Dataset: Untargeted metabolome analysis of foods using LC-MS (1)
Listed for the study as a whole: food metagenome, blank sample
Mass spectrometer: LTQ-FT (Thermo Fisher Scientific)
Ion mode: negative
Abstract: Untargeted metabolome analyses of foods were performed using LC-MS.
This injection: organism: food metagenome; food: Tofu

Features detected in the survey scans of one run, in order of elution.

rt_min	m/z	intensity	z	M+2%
12.71	362.051	4.6e4	1	-
12.71	541.136	3.9e4	1	-
12.71	704.168	3.6e4	1	-
12.74	763.182	4.9e4	-	-
12.74	551.184	4.0e4	1	-
12.74	451.019	3.6e4	-	-
12.74	453.016	2.4e4	-	-
12.74	775.125	1.8e4	1	65
12.78	643.173	3.8e4	1	-
12.82	223.046	4.9e4	1	-
12.82	889.270	3.7e4	1	-
12.82	603.119	3.0e4	-	-
12.82	863.246	2.7e4	1	27
12.82	601.130	2.0e4	1	-
12.82	727.216	1.9e4	1	-
12.82	447.136	1.7e4	1	-
12.88	838.285	4.5e4	1	-
12.88	588.111	2.3e4	1	30
12.88	676.232	2.2e4	1	-
12.92	845.280	4.6e4	1	9
12.92	683.226	3.5e4	1	6
12.92	611.044	2.9e4	1	-
12.92	595.106	2.7e4	1	36
12.92	541.155	1.7e4	1	-
12.92	179.056	1.6e4	-	-
12.92	361.091	1.6e4	-	-
12.95	653.215	7.5e4	1	6
12.95	311.099	5.1e4	1	-
12.95	703.205	1.7e4	1	-
12.99	549.168	7.1e4	1	3
12.99	610.060	4.8e4	1	-
12.99	544.153	2.4e4	1	-
13.02	650.066	7.0e4	1	-
13.02	503.163	1.9e4	1	-
13.06	515.126	7.6e4	1	-
13.06	337.078	5.1e4	1	-
13.09	665.215	4.0e4	1	-
13.09	815.268	3.9e4	1	6
13.09	486.147	2.2e4	1	-
13.13	347.121	2.6e4	-	-
13.13	689.238	2.0e4	1	-
13.17	649.082	4.0e4	1	-
13.17	623.204	2.2e4	1	-
13.17	191.020	2.0e4	-	-
13.17	592.060	1.6e4	-	-
13.24	910.155	3.5e4	1	-
13.24	361.010	2.5e4	-	-
13.28	346.056	3.5e4	-	-
13.28	289.937	3.0e4	-	-
13.28	816.032	2.0e4	1	-
13.28	748.101	1.9e4	1	-
13.28	488.870	1.9e4	-	-
13.28	659.149	1.6e4	-	-
13.31	657.098	6.7e4	-	-
13.31	473.915	3.1e4	1	-
13.31	191.019	3.0e4	-	-
13.31	467.985	2.0e4	-	-
13.35	778.075	6.5e4	1	5
13.35	650.066	6.1e4	1	-
13.35	1015.212	2.4e4	-	-
13.35	383.120	2.1e4	-	-
13.35	568.140	2.0e4	-	-
13.35	769.227	2.0e4	-	-
13.35	918.034	1.6e4	-	-
13.38	865.121	8.5e4	1	-
13.38	680.897	6.2e4	1	-
13.38	884.115	5.6e4	-	-
13.38	872.925	4.7e4	1	-
13.38	672.048	4.4e4	-	-
13.38	809.257	4.0e4	1	-
13.38	689.088	3.6e4	-	-
13.38	1110.061	1.9e4	-	-
13.38	383.045	1.8e4	-	-
13.38	789.218	1.8e4	-	-
13.38	362.051	1.7e4	-	-
13.38	391.969	1.7e4	-	-
13.42	757.058	9.2e4	1	-
13.42	694.103	8.8e4	-	-
13.42	536.067	7.2e4	-	-
13.42	831.203	6.9e4	1	-
13.42	665.140	4.8e4	-	-
13.42	554.078	4.8e4	-	-
13.42	809.970	3.2e4	-	-
13.42	433.963	2.8e4	1	11
13.42	690.562	2.6e4	-	-
13.42	613.835	2.4e4	-	-
13.42	597.143	2.3e4	-	-
13.42	588.110	2.1e4	-	-
13.42	881.115	2.0e4	1	-
13.42	1002.289	1.9e4	-	-
13.42	803.164	1.7e4	-	-
13.42	611.137	1.6e4	-	-
13.42	552.453	1.6e4	-	-
13.42	1124.128	1.6e4	-	-
13.42	675.756	1.5e4	-	-
13.45	678.097	8.3e4	1	-
13.45	436.103	3.1e4	-	-
13.45	320.092	2.7e4	-	-
13.45	677.178	2.4e4	-	-
13.45	551.126	1.7e4	-	-
13.49	742.103	2.7e4	1	-
13.49	550.129	2.0e4	-	-
13.52	405.029	8.9e4	1	-
13.52	628.994	6.9e4	1	5
13.52	695.189	5.6e4	1	4
13.52	533.136	3.5e4	1	-
13.52	597.044	3.2e4	1	13
13.52	665.942	3.1e4	1	-
13.52	613.030	2.9e4	1	7
13.52	407.005	1.8e4	1	-
13.56	650.986	3.1e4	1	11
13.56	763.120	2.2e4	1	-
13.56	1087.226	1.8e4	1	14
13.56	797.273	1.7e4	1	-
13.56	635.012	1.7e4	-	-
13.60	341.109	2.3e4	-	-
13.64	839.232	8.0e4	1	7
13.64	402.992	4.3e4	1	6
13.64	675.153	3.9e4	1	-
13.64	632.975	1.8e4	1	13
13.64	387.018	1.6e4	1	-
13.72	377.086	2.7e4	-	-
13.80	341.109	6.8e4	-	-
13.89	470.152	1.6e4	1	-
13.98	341.109	8.5e4	-	-
13.98	515.126	2.1e4	1	-
14.19	799.237	5.2e4	1	8
14.23	475.131	2.2e4	1	-
14.31	539.139	3.8e4	1	-
14.31	607.069	1.7e4	1	36
14.35	191.020	1.8e4	-	-
14.40	763.182	3.0e4	-	-
14.48	1043.310	1.6e4	1	37
14.57	379.083	3.3e4	-	-
14.57	704.192	1.6e4	-	-
14.61	439.077	2.2e4	-	-
14.78	719.203	3.8e4	1	-
15.23	528.158	5.2e4	-	-
15.23	852.264	3.0e4	1	9
16.24	379.083	2.0e4	-	-
17.02	783.242	1.6e4	1	-
17.28	665.215	6.3e4	-	-
17.59	341.109	1.0e5	1	-
17.80	503.162	1.7e4	-	-
18.00	346.056	6.9e4	-	-
18.00	688.173	2.0e4	1	5
18.10	377.086	5.3e4	1	27
18.25	549.168	5.7e4	-	-
18.62	662.102	2.8e4	1	-
18.67	586.048	3.4e4	1	2
18.72	778.075	3.8e4	1	-
18.72	533.136	3.3e4	1	-
18.72	433.963	1.8e4	-	-
18.72	680.897	1.6e4	1	-
18.76	619.137	4.9e4	1	-
18.76	538.083	4.0e4	-	-
18.76	407.005	2.3e4	1	-
18.76	650.102	1.8e4	-	-
18.80	383.047	7.4e4	1	-
18.80	536.067	7.0e4	1	-
18.80	665.140	5.3e4	-	-
18.80	757.058	4.9e4	-	-
18.80	649.145	3.8e4	-	-
18.80	1019.296	3.7e4	1	18
18.80	515.126	3.5e4	-	-
18.80	554.078	3.3e4	1	-
18.80	1001.286	3.0e4	1	-
18.80	809.258	2.4e4	1	-
18.80	634.071	2.4e4	-	-
18.80	597.143	2.3e4	-	-
18.80	657.098	1.7e4	-	-
18.80	1181.350	1.6e4	1	-
18.84	678.097	6.9e4	1	-
18.84	865.120	4.4e4	1	-
18.84	994.194	2.7e4	-	-
18.84	691.207	2.4e4	1	-
18.88	831.204	8.2e4	1	26
18.88	650.066	3.0e4	1	-
18.88	405.029	2.9e4	-	-
18.88	813.194	2.6e4	-	-
18.88	839.232	2.4e4	1	-
18.88	436.104	2.2e4	-	-
18.92	421.003	4.4e4	-	-
18.92	695.189	3.9e4	-	-
18.92	689.088	1.9e4	1	-
19.32	387.114	8.7e4	1	2
19.32	341.109	8.4e4	1	1
19.32	701.191	4.9e4	1	28
19.32	665.215	3.7e4	1	4
19.32	549.168	3.2e4	1	3
19.32	377.086	3.1e4	1	29
19.48	282.085	1.7e4	1	-
19.53	528.157	7.5e4	1	2
19.53	852.263	4.7e4	1	8
19.64	485.152	2.2e4	1	-
19.80	783.241	7.3e4	1	7
19.80	459.136	4.8e4	1	2
19.80	621.189	1.6e4	1	-
20.18	839.232	1.9e4	1	8
20.23	309.109	4.1e4	-	-
20.94	611.137	2.0e4	1	2
20.99	651.225	3.1e4	1	5
22.69	619.225	9.7e4	1	4
24.75	461.130	2.5e4	1	-
24.81	550.128	2.4e4	1	6
25.56	497.141	3.3e4	1	-
25.93	411.151	2.6e4	1	1
26.85	299.077	2.2e4	1	-
26.98	380.156	1.7e4	1	-
27.22	315.072	2.4e4	1	-
27.38	651.250	5.5e4	1	5
27.43	915.363	1.9e4	1	11
27.48	625.189	1.6e4	1	5
27.53	536.153	2.0e4	1	-
27.61	929.344	5.7e4	1	11
27.61	291.099	4.2e4	1	-
27.61	673.146	2.9e4	1	8
27.61	657.182	2.0e4	1	7
28.21	382.100	1.9e4	1	-
28.26	359.062	5.4e4	1	2
28.26	457.193	2.7e4	1	2
28.32	413.166	1.8e4	1	-
28.73	329.088	1.6e4	1	-
28.84	483.125	9.9e4	1	1
28.90	315.072	2.7e4	1	-
29.24	431.119	5.6e4	1	1
29.29	447.187	2.9e4	1	2
29.47	813.303	3.5e4	1	9
29.75	359.062	5.6e4	1	2
29.96	447.114	7.3e4	1	2
30.07	390.076	2.4e4	1	7
30.12	461.130	1.7e4	1	-
30.16	375.093	1.9e4	1	-
30.61	355.067	3.0e4	1	2
31.15	359.098	7.2e4	1	2
31.36	605.245	2.7e4	1	4
31.57	359.062	5.0e4	1	2
31.82	355.067	5.3e4	1	-
31.87	395.156	2.6e4	1	-
31.97	405.104	2.1e4	1	-
31.97	719.204	1.9e4	1	-
32.17	403.125	3.3e4	1	-
32.17	321.065	1.6e4	-	-
32.51	395.156	8.1e4	1	1
32.56	359.062	6.8e4	1	-
32.61	404.150	2.0e4	1	-
32.66	563.162	3.7e4	1	-
32.75	613.133	1.7e4	1	27
32.80	784.149	3.2e4	1	5
32.80	749.287	1.8e4	1	10
32.80	557.224	1.6e4	1	-
32.85	727.303	1.6e4	1	9
32.94	395.156	3.9e4	1	-
33.15	506.188	5.2e4	1	-
33.15	847.361	4.4e4	1	10
33.19	563.162	7.6e4	1	4
33.19	479.169	2.8e4	1	33
33.19	459.187	2.2e4	1	-
33.19	647.283	1.8e4	1	-
33.19	905.291	1.7e4	1	19
33.23	665.182	6.5e4	1	5
33.23	203.083	5.6e4	1	-
33.23	611.263	4.4e4	1	7
33.23	868.264	1.7e4	1	21
33.27	507.098	2.1e4	1	5
33.36	799.267	2.3e4	1	11
33.48	395.156	9.8e4	1	-
33.53	727.303	2.9e4	1	-
33.53	745.147	1.7e4	1	6
33.57	613.133	1.8e4	1	29
33.62	749.288	3.3e4	1	9
33.66	310.093	1.9e4	-	-
33.74	646.272	3.5e4	1	5
33.74	754.294	2.2e4	1	-
33.79	563.162	7.9e4	1	4
33.79	506.189	5.6e4	1	-
33.79	479.169	5.4e4	1	27
33.79	941.311	2.0e4	1	13
33.79	605.282	2.0e4	1	-
33.79	543.118	1.8e4	1	-
33.79	1007.363	1.6e4	1	-
33.86	489.198	2.7e4	1	-
34.02	409.172	1.9e4	1	-
34.07	389.182	3.1e4	1	-
34.07	557.294	2.0e4	1	-
34.20	431.083	1.7e4	1	-
34.29	549.219	5.9e4	1	4
34.33	997.285	4.3e4	1	16
34.33	583.261	3.8e4	1	3
34.33	1127.334	3.7e4	1	17
34.33	419.120	1.8e4	1	-
34.33	461.130	1.8e4	1	-
34.37	653.173	2.2e4	1	-
34.41	867.233	1.6e4	1	-
34.49	431.120	2.6e4	1	-
34.53	303.062	7.2e4	1	-
34.53	649.189	6.0e4	1	5
34.53	725.241	1.6e4	1	-
34.61	641.156	1.7e4	1	-
34.73	739.221	2.5e4	1	7
34.73	843.342	2.2e4	1	-
34.73	525.162	1.7e4	1	-
34.77	401.109	2.4e4	1	-
34.77	445.099	1.8e4	1	-
34.81	1127.334	8.8e4	1	17
34.81	919.237	3.2e4	1	13
34.81	461.131	2.6e4	1	-
34.81	419.120	2.4e4	1	-
34.89	313.072	2.7e4	1	-
34.92	867.234	2.9e4	1	13
34.96	789.189	5.9e4	1	7
34.96	431.084	1.7e4	1	-
34.96	737.184	1.5e4	1	-
35.00	365.146	4.7e4	1	-
35.00	687.215	1.7e4	1	-
35.04	659.267	3.9e4	1	7
35.04	483.209	2.1e4	1	-
35.07	981.338	2.0e4	1	-
35.07	711.142	1.9e4	1	-
35.15	597.184	5.9e4	1	7
35.19	641.156	4.6e4	1	10
35.19	587.248	2.3e4	-	-
35.19	881.359	2.3e4	1	-
35.19	609.219	1.9e4	1	-
35.19	962.255	1.7e4	-	-
35.19	293.118	1.6e4	-	-
35.19	964.837	1.6e4	-	-
35.19	562.956	1.6e4	-	-
35.23	275.104	7.6e4	1	-
35.23	1175.484	7.5e4	1	16
35.23	1175.985	4.6e4	2	-
35.23	935.278	4.0e4	1	15
35.23	683.304	2.2e4	1	-
35.23	249.125	2.0e4	1	-
35.23	1028.420	1.9e4	2	-
35.23	690.562	1.8e4	-	-
35.23	640.148	1.8e4	-	-
35.23	613.835	1.7e4	-	-
35.23	843.105	1.6e4	-	-
35.27	611.195	2.6e4	1	7
35.27	679.237	2.3e4	1	8
35.30	739.221	7.1e4	1	8
35.34	401.109	2.5e4	1	-
35.34	445.099	1.7e4	1	-
35.38	313.057	4.7e4	1	-
35.42	863.247	2.7e4	1	10
35.46	475.146	2.1e4	1	-
35.50	659.110	2.3e4	1	6
35.50	687.214	1.9e4	1	-
35.81	819.293	4.3e4	1	-
35.81	884.482	1.6e4	2	-
35.85	821.309	3.1e4	1	7
35.85	307.086	1.8e4	1	-
35.85	817.241	1.6e4	1	-
35.93	848.963	1.6e4	2	-
35.97	385.078	1.9e4	1	-
36.24	775.339	6.9e4	1	8
36.28	439.182	1.8e4	1	-
36.37	307.086	3.6e4	1	4
36.41	815.283	2.0e4	-	-
36.45	711.141	5.0e4	1	6
36.54	613.178	4.8e4	1	4
36.54	889.320	3.1e4	1	8
36.63	663.157	3.5e4	1	-
36.63	389.182	3.5e4	1	-
36.80	519.209	2.7e4	1	-
36.80	435.130	2.2e4	1	-
36.80	431.083	1.7e4	1	-
36.84	587.235	2.6e4	1	4
36.84	541.229	1.8e4	1	-
36.88	623.256	1.9e4	1	-
36.92	663.157	3.3e4	-	-
36.92	549.219	3.1e4	1	-
36.97	613.177	9.2e4	1	3
37.01	941.504	2.0e4	2	-
37.06	711.141	7.6e4	1	6
37.06	539.104	6.8e4	1	3
37.06	420.181	1.9e4	1	-
37.14	743.240	7.4e4	1	6
37.14	905.986	2.1e4	2	-
37.18	415.104	2.2e4	1	-
37.22	595.167	2.1e4	1	7
37.30	549.219	2.3e4	1	-
37.34	717.261	2.2e4	-	-
37.38	519.115	4.3e4	1	-
37.38	613.178	4.3e4	1	-
37.38	475.125	2.7e4	1	-
37.38	567.266	2.2e4	1	-
37.38	329.088	2.2e4	1	-
37.42	305.070	9.3e4	1	2
37.42	635.165	1.7e4	1	-
37.47	369.083	2.7e4	-	-
37.47	391.197	1.7e4	1	-
37.58	509.094	5.2e4	1	-
37.58	563.235	2.3e4	1	-
37.58	757.257	1.8e4	1	-
37.58	332.125	1.6e4	-	-
37.62	623.162	6.3e4	1	5
37.62	517.230	2.9e4	1	-
37.62	998.526	2.7e4	2	-
